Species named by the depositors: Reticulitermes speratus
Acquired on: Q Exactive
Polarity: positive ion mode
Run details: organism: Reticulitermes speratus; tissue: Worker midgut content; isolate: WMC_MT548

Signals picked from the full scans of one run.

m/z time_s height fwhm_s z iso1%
756.5545 1878 1.5e6 23 1 48
834.5864 1880 1.1e6 17 1 42
677.5233 1886 3.8e5 13 1 37
744.5545 1890 5.1e5 20 1 49
764.5443 1890 1.9e5 10 1 43
661.5285 1894 4.9e5 20 1 45
806.5702 1894 4.5e5 28 1 59
786.5289 1902 2.6e5 25 1 54
643.5178 1904 1.1e6 16 1 36
665.4997 1904 3.1e5 14 1 36
782.5703 1906 7.3e6 16 1 49
804.5520 1906 4.3e5 13 1 52
820.5265 1906 2.6e5 15 1 52
792.5394 1910 5.7e5 18 1 48
808.5855 1910 3.1e5 12 - -
379.0137 1914 3.0e5 37 1 20
834.5863 1916 1.1e6 21 1 53
419.3156 1916 3.3e5 10 1 32
770.5700 1916 2.0e5 12 - -
706.5387 1925 8.7e5 15 1 41
866.5762 1927 3.4e5 12 1 51
854.5755 1927 3.4e5 10 1 50
688.4920 1927 2.6e5 10 1 44
764.5223 1927 2.1e5 10 1 55
536.1662 1929 5.8e7 10 1 51
519.1393 1929 4.3e5 12 1 51
281.0479 1929 2.2e5 10 - -
537.1238 1929 2.1e5 10 - -
703.5754 1931 3.7e6 15 1 47
904.5926 1931 4.6e5 13 1 61
725.5576 1931 4.2e5 13 1 38
909.5470 1931 2.0e5 8 1 58
770.5694 1937 2.4e5 21 1 50
740.5232 1940 2.4e6 11 1 49
762.5048 1941 4.9e5 11 1 48
778.4792 1941 3.0e5 11 1 46
661.5286 1941 2.3e5 15 1 34
715.5757 1944 4.7e5 19 1 38
732.5546 1946 7.2e6 17 1 44
754.5363 1946 3.7e5 21 1 47
